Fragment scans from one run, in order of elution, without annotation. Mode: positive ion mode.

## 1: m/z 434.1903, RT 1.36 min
> 50 %: m/z 434.1887
4–15 %: m/z 169.0995,396.1756,127.0897,306.1306,329.1710,352.1945,416.2019,280.1743,150.0884,124.0129,166.0271,253.1306,372.7045,359.7217,83.9026,151.0894,166.1172

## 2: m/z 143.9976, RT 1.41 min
> 50 %: m/z 84.9590
15–50 %: m/z 102.9694,144.0006,127.0736
4–15 %: m/z 103.9973,87.0441,121.0338,81.0306,81.9469,98.9772,101.0779,86.0933,125.9854,99.0332,85.0097
≤ 4 %: m/z 120.9750

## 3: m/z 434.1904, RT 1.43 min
> 50 %: m/z 434.1891
4–15 %: m/z 169.1003,126.0580,85.0287,122.0952,144.0473,164.1063,175.0992,392.1882,84.0472,181.9866,268.0159,100.0736,105.0334,112.0530,201.0700,272.0122,275.1286

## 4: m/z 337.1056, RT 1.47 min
> 50 %: m/z 337.1046
15–50 %: m/z 271.0393,318.1588,150.0174,118.0842,152.0594
4–15 %: m/z 186.0955,290.0923,174.0204,249.0132,194.0819,214.1509,172.0980,249.1257,291.0673,205.0682,86.0947,118.0318

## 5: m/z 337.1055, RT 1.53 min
> 50 %: m/z 337.1088
15–50 %: m/z 318.1558
4–15 %: m/z 319.1595,318.1100,284.1637,265.0641,293.9856,98.9743,260.0744,173.0813,148.9737,200.9178,248.1203,98.0627,132.9760,81.0330,237.1601,125.0830

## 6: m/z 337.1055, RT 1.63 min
> 50 %: m/z 337.1052
15–50 %: m/z 172.0973,84.9618,120.0815,281.0959
4–15 %: m/z 129.0237,130.9794,100.0794,146.9718,167.9162,239.0397,173.0173,200.0605,261.1616,173.1243,189.0571,243.0790,278.9865

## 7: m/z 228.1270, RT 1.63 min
> 50 %: m/z 149.0612,105.0323
15–50 %: m/z 228.1242,144.9628,184.8908,205.0531,182.1236,84.9583,101.0593,151.1113,142.9609,162.0869,205.9859,184.9896,98.0589,195.0631
4–15 %: m/z 112.0759,128.9484

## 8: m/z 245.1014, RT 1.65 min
> 50 %: m/z 245.0988
15–50 %: m/z 100.0749,172.0958,221.0363,84.9597,239.0437,200.1367,86.9943,86.0623,179.0291,132.0177,123.1186,118.0861,93.9348,159.0357,173.0817
4–15 %: m/z 132.0662,186.0765

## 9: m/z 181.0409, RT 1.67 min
> 50 %: m/z 159.9698,141.9590
15–50 %: m/z 97.9674,163.0264,153.1359,131.9775,98.0360
4–15 %: m/z 95.0496,101.0193,119.0034,88.9551,148.9783,84.9602,135.0491,130.0139,97.0649,146.9899,171.0132

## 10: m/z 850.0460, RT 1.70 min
> 50 %: m/z 808.0017
15–50 %: m/z 809.0151,675.9726
4–15 %: m/z 245.9361,850.0585,319.9362,244.9142,299.9283,175.9913,155.9815,228.9101,227.9263,563.9461,581.5815,602.6967,357.9628,377.0909,278.1606

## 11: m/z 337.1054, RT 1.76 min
> 50 %: m/z 337.1090
4–15 %: m/z 131.0027,235.1414,285.7283,147.0643,321.1501,245.0128,240.0831,141.0694,318.1581,124.9924,172.9874,272.8396,98.9669,115.0858,98.0579,143.1185,251.0304

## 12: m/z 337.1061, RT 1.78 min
> 50 %: m/z 337.1094
15–50 %: m/z 75.0430,281.1564
4–15 %: m/z 114.0542,219.1126,211.0063,304.9255,84.0790,127.0410,98.0600,293.1024,299.1590,192.1279,97.0457,202.9754,235.0528,137.0760,138.0972

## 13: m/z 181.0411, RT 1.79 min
> 50 %: m/z 141.9601,159.9704
15–50 %: m/z 113.9644,97.9687,84.9600
4–15 %: m/z 100.9313,136.9514,157.9729,138.0456,168.0415,122.0708,144.9567,112.0176,131.9759,138.0676,123.0422,81.0708,133.0744

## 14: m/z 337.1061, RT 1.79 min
> 50 %: m/z 337.1045
15–50 %: m/z 121.0664,222.9917
4–15 %: m/z 143.0014,154.0871,181.0339,261.0231,298.0473,132.9983,172.0927,295.9847,189.1231,210.0800,266.0098,321.0406,149.0147,247.0170,235.1472

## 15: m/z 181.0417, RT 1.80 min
> 50 %: m/z 141.9596,159.9706,113.9665
15–50 %: m/z 97.9677,110.0896,119.9442,139.9592,97.0796,162.0113,124.0495,119.0764,131.9713
4–15 %: m/z 163.9415,118.9423,95.9746,97.9532,153.1380,105.0356

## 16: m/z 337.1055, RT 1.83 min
> 50 %: m/z 337.1031
15–50 %: m/z 281.1469,189.0355,239.0403
4–15 %: m/z 335.1596,84.9584,249.1325,120.0849,161.0127,190.1277,223.9886,321.0627,237.0383,302.1497,121.0296,235.9884,95.0779,192.9691

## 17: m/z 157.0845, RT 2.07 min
> 50 %: m/z 112.0745,157.0860
15–50 %: m/z 140.0705,130.0673,93.0188,107.0084,111.9679,98.9372,115.0093,99.0216,110.1031,95.9688,106.9916,146.0222,81.0690
4–15 %: m/z 132.9613,84.9592,96.0181

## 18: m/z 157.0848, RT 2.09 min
> 50 %: m/z 157.0860,112.0751
15–50 %: m/z 111.9674,101.0190,83.0489,121.9668,100.0402,154.9901,95.9732,140.0778,125.0006,144.9730,94.9813,139.9631,114.0532,141.0211,141.0765,97.9667

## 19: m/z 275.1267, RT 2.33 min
> 50 %: m/z 260.1508
15–50 %: m/z 214.1449,242.1386,87.0326,258.1381,134.0476
4–15 %: m/z 230.1358,227.1394,161.9888,157.0956,179.0020,193.0372,115.9520,122.0598,140.9587,214.0686,192.9998,139.0532

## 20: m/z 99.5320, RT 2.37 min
> 50 %: m/z 83.0496,79.0182,96.5315,82.0643,78.5257,99.5310

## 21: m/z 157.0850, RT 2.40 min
> 50 %: m/z 157.0832
4–15 %: m/z 83.0490,99.0433,141.0928,124.0799,120.0229,102.0180,116.0706,111.9657,93.0212,114.0882,132.9596,115.9626,101.0263,93.0702,125.0015,112.0661,127.0937

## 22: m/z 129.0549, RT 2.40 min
> 50 %: m/z 129.0535
15–50 %: m/z 83.0489,101.0180
4–15 %: m/z 111.0449,100.0775,85.0322,101.0597,106.9415,84.0800,82.0605

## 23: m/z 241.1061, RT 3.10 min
> 50 %: m/z 241.1062
4–15 %: m/z 176.1084,194.1215,87.0442,151.0865,109.0614,95.0860,139.1169,151.1140,189.0461,97.0663,148.0772,170.0839,224.1222,145.1017,147.0482,207.1337,99.0444

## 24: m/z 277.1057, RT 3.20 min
> 50 %: m/z 277.1043
4–15 %: m/z 123.0830,83.0496,93.0704,223.1184,79.0534,191.1082,232.1761,105.0719,165.1372,123.0100,230.1205,241.1332,148.0791,95.0875,131.0878,137.0510,158.1142

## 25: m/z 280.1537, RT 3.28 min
> 50 %: m/z 280.1547
4–15 %: m/z 99.0442,139.0745,153.0556,262.1447
≤ 4 %: m/z 166.0609,105.0315,138.0230,214.1082,261.1851,137.0605,205.1291,97.0634,125.0591,233.2053,159.1166,119.0876,194.0874

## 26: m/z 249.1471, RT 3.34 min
> 50 %: m/z 249.1479
15–50 %: m/z 179.1542
4–15 %: m/z 85.0269,236.1383,115.0800,121.0687,85.0663,231.1443,151.1131,194.0011,150.0918,173.0487,178.0393,140.9658,205.0743,216.1092,81.0676,122.1070

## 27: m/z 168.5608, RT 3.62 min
> 50 %: m/z 105.0332
15–50 %: m/z 166.0587
4–15 %: m/z 77.0388,131.0019,112.9918,95.0832,151.0289,115.0095,135.0553
≤ 4 %: m/z 106.0332,112.9745,96.0266,123.0811,152.0622,116.9837,157.0512,151.1092,160.0300

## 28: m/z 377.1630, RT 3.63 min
> 50 %: m/z 258.1025
4–15 %: m/z 160.9912,197.0134,179.0028,105.0341,215.0240,206.0887,197.0832
≤ 4 %: m/z 375.2166,295.0876,259.1080,191.0588,115.0061

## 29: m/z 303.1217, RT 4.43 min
> 50 %: m/z 303.1254
15–50 %: m/z 143.0795,169.1255,234.1119,256.1848,111.0410,186.0980,288.1519,238.1961
4–15 %: m/z 143.1091,301.2212,219.0595,114.0682,132.0302,203.1566,215.7774,225.9734,256.1412

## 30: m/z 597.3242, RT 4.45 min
> 50 %: m/z 597.3254
4–15 %: m/z 595.3389,125.0961,409.2162
≤ 4 %: m/z 211.0937,387.2472,171.1025,227.1312,595.2683,183.1010,437.2182,107.0495,595.4150,137.0587,189.1128,594.2968,157.1061,555.2728

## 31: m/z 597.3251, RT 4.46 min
> 50 %: m/z 597.3257
15–50 %: m/z 595.3459
4–15 %: m/z 409.2171,227.1302,595.3022,125.0959,387.2393,120.0826,398.3193,93.0716,594.3033,171.1263
≤ 4 %: m/z 208.0732,336.6999,196.0972,333.0870,433.7729,237.9809

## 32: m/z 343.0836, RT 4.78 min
> 50 %: m/z 105.0339,149.0611
15–50 %: m/z 283.0283
4–15 %: m/z 285.0280,77.0381,267.0165,106.0375,150.0637,265.0149,287.0300
≤ 4 %: m/z 150.9848,286.0326,95.0492,239.0044,212.9863,81.0336,153.9922,284.0337

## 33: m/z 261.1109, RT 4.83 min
> 50 %: m/z 261.1126
15–50 %: m/z 157.1035
4–15 %: m/z 205.0786,83.0480,203.1823,251.1403,77.0377,193.1226,252.0696,81.0718,137.0991,149.0938,100.0779,82.0667,256.9817,126.1010,138.0506,104.9126

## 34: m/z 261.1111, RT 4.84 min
> 50 %: m/z 261.1131
4–15 %: m/z 105.0343,145.0914,156.1037,136.1157,241.1548,83.0472,209.1165,141.9574,216.0291,191.0194,204.0708,197.1223,125.0962,194.1209,201.0509,155.1406,161.1353

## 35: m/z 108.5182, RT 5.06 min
> 50 %: m/z 87.0042
15–50 %: m/z 96.0067,101.0288,77.9979,95.0120,88.0340,86.0085,81.0766
4–15 %: m/z 88.0054

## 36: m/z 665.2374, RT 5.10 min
> 50 %: m/z 351.1208,337.1067
15–50 %: m/z 352.1255
4–15 %: m/z 338.1069,89.0589,353.1224,177.1100,221.1405,124.0805,166.0940
≤ 4 %: m/z 661.8840,351.1730,133.0880,188.1029,199.1224,86.0975,365.1648,617.3604

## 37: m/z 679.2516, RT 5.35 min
> 50 %: m/z 337.1064,365.1377
15–50 %: m/z 338.1087
4–15 %: m/z 366.1386,81.0708,149.0641
≤ 4 %: m/z 339.1152,155.0909,163.0760,333.2027,105.0350,245.0763,339.1862,125.1028,252.8188,219.1100,407.2609,334.2244

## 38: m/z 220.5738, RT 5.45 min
> 50 %: m/z 105.0342
15–50 %: m/z 179.0041,197.0137,215.0245
4–15 %: m/z 160.9889,117.0021,106.0382,209.0654,216.0244,183.9974,214.9916,154.9915,198.0154,163.0744,218.0710,77.0367,212.9872,148.0551

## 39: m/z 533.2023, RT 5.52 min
> 50 %: m/z 362.1284
15–50 %: m/z 163.0765,105.0335,301.1107,503.1397
4–15 %: m/z 160.9922,179.0027,363.1319,197.0139,215.0241,149.0610,399.1136,106.0362,164.0797,504.1425
≤ 4 %: m/z 521.1486,77.0390,364.1274

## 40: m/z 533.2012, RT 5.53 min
> 50 %: m/z 362.1284
15–50 %: m/z 105.0334,163.0760,301.1103
4–15 %: m/z 503.1383,179.0026,197.0131,160.9919,363.1316,215.0241,521.1477,399.1121,504.1428
≤ 4 %: m/z 164.0782,149.0606,106.0384,381.1023

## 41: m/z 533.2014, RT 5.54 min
> 50 %: m/z 362.1293
15–50 %: m/z 105.0337,301.1113,163.0766
4–15 %: m/z 503.1394,197.0137,363.1325,179.0023,160.9922,215.0239,399.1131
≤ 4 %: m/z 521.1494,504.1432,164.0797,106.0379,319.0508,301.0387

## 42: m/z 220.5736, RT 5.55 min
> 50 %: m/z 105.0333
15–50 %: m/z 197.0142
4–15 %: m/z 179.0024,215.0238,163.0784,77.0381,160.9931,106.0371,117.0036,150.9881,81.0343
≤ 4 %: m/z 216.0274,95.0825,123.1180,163.9895,116.9721,160.0910,165.9890

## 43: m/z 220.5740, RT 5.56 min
> 50 %: m/z 105.0341
15–50 %: m/z 179.0025,215.0256,197.0145,163.0752,160.9913
4–15 %: m/z 194.0246,117.0009,209.0654,77.0388,81.0333,95.0485,212.9852,169.0029
≤ 4 %: m/z 106.0366,153.9959,192.0063,89.9394

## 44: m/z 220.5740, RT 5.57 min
> 50 %: m/z 105.0332
15–50 %: m/z 215.0223,197.0117,179.0030
4–15 %: m/z 163.0766,81.0333,160.9911,209.0643,77.0370,106.0352,147.9824,95.0478,180.0009,160.8392,95.0877,163.9918,128.9672,153.9940

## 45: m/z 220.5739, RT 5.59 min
> 50 %: m/z 105.0349
4–15 %: m/z 197.0127,215.0256,160.9921,77.0383,163.0758,95.0490,146.0399,177.1724,132.9779,192.9155,123.1153,219.0095,178.0721,181.9524,149.9934,194.0273,198.0090

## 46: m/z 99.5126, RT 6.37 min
> 50 %: m/z 97.0098,88.0040
15–50 %: m/z 83.9970
4–15 %: m/z 76.0208,98.0083,87.9551,89.0023,87.0044,78.9981

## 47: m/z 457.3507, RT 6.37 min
> 50 %: m/z 457.3512
4–15 %: m/z 455.3539
≤ 4 %: m/z 229.1539,207.1751,233.1573,208.1804,399.3008,433.2042,245.7973,165.0582,440.2691,399.0345,451.1654,437.3395,112.0729,454.7854,99.0775,444.9190

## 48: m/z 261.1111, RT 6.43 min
> 50 %: m/z 261.1126
4–15 %: m/z 147.1180,96.0580,243.2347,195.9460,236.8933,237.1656,107.0879,78.9470,111.1139,131.1061,123.1135,153.1647,200.1217,217.1223,162.9198,165.1210,145.0199

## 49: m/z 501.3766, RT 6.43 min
> 50 %: m/z 501.3784
4–15 %: m/z 133.0868
≤ 4 %: m/z 433.1954,434.1902,498.2728,166.0935,327.1897,395.3071,97.0643,443.2443,489.9306,499.3092,203.0902,377.3329,108.0876,157.1176,499.3790,400.7643

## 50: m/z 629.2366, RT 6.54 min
> 50 %: m/z 629.2326
4–15 %: m/z 409.1205,177.1162,89.0596,261.1102,627.3857,133.0862,325.2040,233.0755,142.1712,611.4638,626.5517,262.1110,95.0869,276.9045,189.0236,527.3962
≤ 4 %: m/z 227.0580

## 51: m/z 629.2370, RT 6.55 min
> 50 %: m/z 629.2369
4–15 %: m/z 163.0787,625.9860,261.1090,409.1358,133.0896,171.0405,252.0918,573.9203,111.0782,332.1270,247.0898,407.7780,145.0495,535.1216,176.0860,176.9989,612.4694

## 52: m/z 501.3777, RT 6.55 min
> 50 %: m/z 501.3764
4–15 %: m/z 469.1997,212.9489,200.9707,133.0882,226.9841,449.3503
≤ 4 %: m/z 313.1517,474.2107,227.9779,273.0052,293.1917,421.2737,433.2266,389.2967,190.0677,333.0265,499.3705

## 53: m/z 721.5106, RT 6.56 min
> 50 %: m/z 721.5029
4–15 %: m/z 215.0964,411.6544,564.9980,604.7891,220.9939,321.9714,262.1973,717.5621,217.0366,264.2759,292.1277,365.1451,546.2869,133.0878,227.0563,253.1453,383.1504

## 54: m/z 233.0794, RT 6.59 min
> 50 %: m/z 233.0781
15–50 %: m/z 83.0858,188.0019,189.9993
4–15 %: m/z 102.0301,149.9757,99.1157,115.9622,203.0134,126.9701,113.9647,144.9552,148.9756,76.9308,139.8923,185.9676,78.9313,88.9505

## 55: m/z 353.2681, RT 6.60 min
> 50 %: m/z 353.2722,231.1465
15–50 %: m/z 95.0847,285.0232,99.0211,112.0315,331.2168,173.1205,93.0366,149.1017,140.9866,297.8148,184.0767,192.0298,335.1988,139.0211,93.0725,105.0374

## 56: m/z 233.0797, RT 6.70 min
> 50 %: m/z 233.0820
15–50 %: m/z 109.0989,190.0002,95.0844,116.9489,85.1026,168.9942,164.9674
4–15 %: m/z 95.0517,127.9663,167.9900,129.0293,149.9469,205.9995,133.1033,212.9780,94.0796,117.9611

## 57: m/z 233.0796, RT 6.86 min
> 50 %: m/z 233.0788
4–15 %: m/z 221.8979,117.9608,171.9906,117.0713,199.0631,215.0443,83.0877,157.9704,206.9946,187.0010,169.0979
≤ 4 %: m/z 150.9408

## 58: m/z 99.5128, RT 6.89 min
> 50 %: m/z 88.0049,97.0096
15–50 %: m/z 98.0056,89.0017
4–15 %: m/z 87.0063,93.0032,78.9977,96.0125
≤ 4 %: m/z 97.0806

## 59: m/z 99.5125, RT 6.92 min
> 50 %: m/z 97.0105,88.0040
15–50 %: m/z 89.0029,78.9991,98.0056,84.9924

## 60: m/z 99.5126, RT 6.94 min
> 50 %: m/z 97.0090,88.0051,98.0072,89.0023
15–50 %: m/z 79.0002
4–15 %: m/z 92.9992,97.0567

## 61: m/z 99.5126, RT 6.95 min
> 50 %: m/z 88.0039,97.0092
15–50 %: m/z 98.0083,78.9988
4–15 %: m/z 80.9761,90.9481,93.0040,92.9485,97.9538,76.9351,84.9451,97.8587

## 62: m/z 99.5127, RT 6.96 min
> 50 %: m/z 97.0101
15–50 %: m/z 88.0045,98.0084,79.9971
4–15 %: m/z 89.0026,79.0010,96.0131

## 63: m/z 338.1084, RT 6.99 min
> 50 %: m/z 338.1069
15–50 %: m/z 189.0109,140.9857,269.1023,154.9657,177.0159,236.1095,170.9976,143.0899,161.0768,102.9698,241.0678,241.0417,267.0895,91.0568,174.9053,164.9695,218.8588

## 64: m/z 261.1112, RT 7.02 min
> 50 %: m/z 261.1152
4–15 %: m/z 157.9745,189.9971,233.9277,216.8847,95.0804,208.0141,201.0007,173.0146,151.1125,194.0128,247.2412,218.1158,236.8971,81.9161,156.1033,175.9882,246.2314

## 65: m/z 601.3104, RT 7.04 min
> 50 %: m/z 601.3127
4–15 %: m/z 179.0666,259.0378,213.0263
≤ 4 %: m/z 316.1058,545.2534,315.0991,273.0578,501.2298,485.4196,304.8770,436.0349,166.9556,342.0555,341.1137,546.2528,244.9723,261.1057

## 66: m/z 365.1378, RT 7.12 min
> 50 %: m/z 365.1342
15–50 %: m/z 123.0378,184.9851
4–15 %: m/z 257.0769,217.0433,190.9995,267.0813,219.0330,172.9915,169.0197,142.9656,208.9814,197.0417,226.0466,83.0438,213.0399,197.0174,181.0827

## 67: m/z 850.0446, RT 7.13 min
> 50 %: m/z 807.9989
4–15 %: m/z 675.9727,245.9379,810.0191,808.9995,167.0862,246.9242,553.1853,254.9789,830.6768,850.0444,226.9084,192.0642,210.9206
≤ 4 %: m/z 248.1615,445.0439,258.9663,385.8048

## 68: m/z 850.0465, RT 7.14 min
> 50 %: m/z 808.0008
15–50 %: m/z 675.9894,809.0055
4–15 %: m/z 850.0430,810.0085,225.9361,307.9791,409.9524,543.9684,175.9928,523.9668,563.9830,297.9352,847.5498,370.2483,221.9490,540.1513,258.9715

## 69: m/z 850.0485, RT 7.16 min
> 50 %: m/z 808.0040
15–50 %: m/z 245.9396,809.0033,850.0507
4–15 %: m/z 319.9395,675.9866,227.9339,655.9830,693.9901,846.5560,125.0612,177.1264,583.9827,210.9202,332.9816,451.9603,359.9436,315.0096

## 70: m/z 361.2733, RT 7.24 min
> 50 %: m/z 361.2751
15–50 %: m/z 114.0254
4–15 %: m/z 149.0196,331.2300,148.9918,317.0844,342.2026,136.9928,215.0077,332.2127,77.0362,105.0401,123.0418,174.9877,144.9937,155.0813,247.2048,252.8771

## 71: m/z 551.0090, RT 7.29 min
> 50 %: m/z 225.0450,536.9897
15–50 %: m/z 224.0708,167.0553,191.0023,95.0183,371.1002,356.0732,223.0590,115.1110,117.9634,133.9740,165.9469,141.0551,453.9329,396.1473,194.1291,194.8907

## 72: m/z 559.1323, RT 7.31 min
> 50 %: m/z 559.1354
4–15 %: m/z 356.0743,89.0611,311.1555,379.2776,255.1280,301.0626,299.0690,557.4065,370.2322,194.1049,198.0484,349.1173,329.0005,349.2195,373.1089,543.9988,95.0848

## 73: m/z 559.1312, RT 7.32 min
> 50 %: m/z 559.1304
4–15 %: m/z 225.0515,207.0327,279.2339,302.0629,123.0187,166.1312,266.9695,191.0005,209.0125,278.2300,207.0886,133.0870,189.1301,479.7302,555.6025,209.0808,351.2481

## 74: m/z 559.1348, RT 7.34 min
> 50 %: m/z 559.1349
4–15 %: m/z 209.0073,207.0296,196.9881,175.8739,236.1887,267.0089,377.9720,83.0862,186.9603,391.2760,286.0095,357.1510,224.9757,301.0758,273.1433,161.1300,233.0872

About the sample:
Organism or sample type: Homo sapiens
Mass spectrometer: maXis
Preparation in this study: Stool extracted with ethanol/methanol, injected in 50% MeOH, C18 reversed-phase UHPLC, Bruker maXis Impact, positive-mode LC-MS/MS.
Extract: ethanol extraction
Material: stool
Clinical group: rotavirus vaccine non-responder
Recent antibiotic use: <6 months
Data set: CMI - UVA Fecal Metabolomics 10.11.2018
Keywords: CMI, GNPS, Fecal, Metabolomics
Repository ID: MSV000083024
